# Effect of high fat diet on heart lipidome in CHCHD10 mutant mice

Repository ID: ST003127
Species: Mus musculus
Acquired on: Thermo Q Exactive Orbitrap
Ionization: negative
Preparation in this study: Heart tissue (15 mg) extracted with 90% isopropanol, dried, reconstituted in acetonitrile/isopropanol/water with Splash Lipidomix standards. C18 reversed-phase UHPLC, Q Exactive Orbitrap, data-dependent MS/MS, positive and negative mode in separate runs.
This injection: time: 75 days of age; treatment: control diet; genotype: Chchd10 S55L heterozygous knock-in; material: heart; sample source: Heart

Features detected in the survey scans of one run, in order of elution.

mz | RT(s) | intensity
1279.824 | 1094 | 2.5e5
1247.798 | 1094 | 1.6e5
1598.134 | 1095 | 2.4e5
940.552 | 1095 | 1.7e5
1253.053 | 1097 | 5.9e5
591.522 | 1097 | 2.8e5
920.602 | 1097 | 2.6e5
1480.131 | 1097 | 1.6e5
901.582 | 1098 | 4.6e5
765.567 | 1098 | 1.9e5
715.573 | 1099 | 5.9e5
201.147 | 1099 | 5.4e5
934.533 | 1099 | 2.9e5
201.397 | 1099 | 2.4e5
792.587 | 1099 | 2.1e5
777.553 | 1099 | 1.3e5
1558.120 | 1100 | 6.2e5
701.513 | 1100 | 3.9e5
1532.105 | 1100 | 3.8e5
1335.116 | 1100 | 2.7e5
1253.811 | 1100 | 1.8e5
528.526 | 1100 | 1.8e5
804.699 | 1101 | 2.7e5
803.988 | 1101 | 2.1e5
906.560 | 1101 | 2.1e5
207.257 | 1101 | 1.8e5
855.262 | 1102 | 3.5e5
1385.131 | 1102 | 2.6e5
213.901 | 1103 | 4.5e5
770.571 | 1103 | 3.5e5
214.152 | 1103 | 1.0e5
207.388 | 1103 | 5.4e4
938.553 | 1105 | 3.4e5
854.948 | 1105 | 2.2e5
834.604 | 1105 | 2.0e5
213.776 | 1105 | 1.6e5
892.608 | 1106 | 4.1e5
754.540 | 1106 | 4.0e5
897.598 | 1106 | 3.5e5
853.949 | 1106 | 3.4e5
1247.798 | 1107 | 3.3e5
984.549 | 1107 | 2.8e5
205.410 | 1108 | 2.2e5
886.554 | 1108 | 1.9e5
915.587 | 1108 | 1.1e5
594.535 | 1109 | 2.7e5
977.624 | 1110 | 4.0e5
977.471 | 1110 | 3.5e5
1522.141 | 1110 | 3.0e5
968.422 | 1110 | 2.8e5
634.882 | 1110 | 2.4e5
327.233 | 1110 | 1.4e5
789.968 | 1111 | 5.9e5
920.497 | 1111 | 4.6e5
874.503 | 1111 | 4.5e5
850.561 | 1111 | 3.9e5
827.629 | 1111 | 3.2e5
231.931 | 1111 | 3.1e5
1540.075 | 1111 | 2.6e5
1524.098 | 1111 | 2.5e5
1542.088 | 1113 | 6.0e5
1516.073 | 1113 | 5.7e5
792.135 | 1113 | 3.5e5
1568.103 | 1113 | 3.2e5
888.514 | 1113 | 2.6e5
814.559 | 1114 | 5.4e5
1558.086 | 1114 | 5.1e5
1581.090 | 1114 | 4.1e5
742.529 | 1114 | 2.7e5
859.618 | 1116 | 3.6e5
690.007 | 1116 | 1.3e5
1574.137 | 1117 | 4.8e5
202.551 | 1117 | 2.7e5
727.536 | 1117 | 1.3e5
1562.144 | 1119 | 3.1e5
882.561 | 1119 | 3.0e5
824.567 | 1119 | 2.4e5
208.152 | 1119 | 1.0e5
207.901 | 1121 | 6.1e5
1590.168 | 1121 | 3.8e5
960.554 | 1121 | 3.6e5
207.776 | 1121 | 2.6e5
736.532 | 1122 | 5.6e5
1510.120 | 1122 | 2.8e5
971.668 | 1122 | 2.5e5
966.568 | 1122 | 2.1e5
830.744 | 1123 | 2.9e5
830.958 | 1123 | 2.7e5
873.600 | 1123 | 2.3e5
709.550 | 1123 | 1.9e5
1565.144 | 1124 | 1.8e5
961.550 | 1125 | 2.3e5
795.576 | 1125 | 2.2e5
865.578 | 1125 | 1.9e5
687.543 | 1125 | 1.3e5
800.560 | 1126 | 5.7e5
762.547 | 1126 | 5.1e5
1277.811 | 1126 | 5.0e5
914.557 | 1126 | 4.3e5
842.593 | 1126 | 2.9e5
1560.136 | 1127 | 4.3e5
1540.071 | 1127 | 2.1e5
786.546 | 1129 | 2.3e5
922.579 | 1129 | 2.2e5
886.553 | 1129 | 1.2e5
565.510 | 1129 | 1.1e5
896.601 | 1130 | 3.9e5
891.586 | 1130 | 2.4e5
840.575 | 1130 | 2.0e5
1466.059 | 1130 | 1.8e5
812.547 | 1130 | 1.4e5
236.105 | 1130 | 1.2e5
249.978 | 1130 | 1.2e5
265.147 | 1130 | 9.9e4
852.576 | 1130 | 9.5e4
784.512 | 1131 | 5.9e5
1183.721 | 1131 | 3.7e5
780.553 | 1131 | 3.5e5
592.528 | 1131 | 2.9e5
815.566 | 1131 | 2.7e5
853.647 | 1131 | 1.9e5
1509.073 | 1131 | 1.2e5
1542.086 | 1132 | 5.3e5
1526.115 | 1132 | 3.3e5
1492.075 | 1132 | 2.7e5
888.568 | 1132 | 2.5e5
953.475 | 1132 | 1.9e5
1435.057 | 1132 | 1.5e5
953.622 | 1133 | 3.1e5
765.973 | 1134 | 5.5e5
850.502 | 1134 | 5.3e5
766.425 | 1134 | 5.3e5
326.188 | 1134 | 6.1e4
880.520 | 1136 | 3.1e5
216.216 | 1136 | 2.1e5
1266.982 | 1136 | 2.0e5
1586.150 | 1136 | 8.6e4
854.550 | 1136 | 8.1e4
215.467 | 1136 | 7.8e4
896.497 | 1137 | 4.6e5
864.515 | 1137 | 2.6e5
283.264 | 1137 | 9.0e4
379.268 | 1137 | 8.8e4
767.448 | 1138 | 5.7e5
870.577 | 1138 | 5.5e5
948.594 | 1138 | 5.1e5
897.596 | 1138 | 3.9e5
851.504 | 1138 | 3.5e5
303.233 | 1138 | 2.1e5
216.211 | 1138 | 1.3e5
220.155 | 1138 | 7.2e4
215.463 | 1138 | 6.5e4
779.563 | 1139 | 3.1e5
766.001 | 1139 | 3.1e5
821.592 | 1139 | 2.8e5
860.544 | 1140 | 3.3e5
877.582 | 1140 | 2.3e5
1365.976 | 1141 | 6.1e5
1540.134 | 1141 | 3.1e5
214.155 | 1141 | 1.9e5
986.565 | 1141 | 1.5e5
202.427 | 1141 | 7.7e4
900.594 | 1142 | 2.5e5
851.516 | 1142 | 1.8e5
872.575 | 1142 | 1.3e5
950.605 | 1142 | 1.3e5
1466.974 | 1144 | 2.0e5
940.569 | 1144 | 1.6e5
861.547 | 1144 | 1.5e5
772.593 | 1145 | 2.6e5
849.582 | 1145 | 2.1e5
1591.154 | 1145 | 1.7e5
714.507 | 1145 | 1.0e5
214.406 | 1145 | 9.3e4
1584.936 | 1146 | 4.1e5
899.583 | 1146 | 2.4e5
922.581 | 1146 | 1.8e5
1563.155 | 1146 | 1.3e5
758.567 | 1146 | 1.2e5
1566.966 | 1146 | 9.3e4
271.046 | 1146 | 5.0e4
814.597 | 1147 | 4.6e5
908.636 | 1147 | 1.5e5
1133.705 | 1147 | 1.5e5
806.536 | 1148 | 3.6e5
756.553 | 1148 | 2.7e5
1516.135 | 1148 | 2.7e5
878.516 | 1148 | 2.1e5
1532.064 | 1148 | 1.9e5
1566.148 | 1148 | 1.9e5
820.562 | 1148 | 1.8e5
1502.115 | 1148 | 1.2e5
1508.066 | 1149 | 5.6e5
826.498 | 1149 | 4.3e5
872.498 | 1149 | 3.8e5
827.513 | 1149 | 3.0e5
894.621 | 1149 | 2.0e5
841.522 | 1149 | 1.8e5
929.622 | 1150 | 3.6e5
741.991 | 1150 | 2.3e5
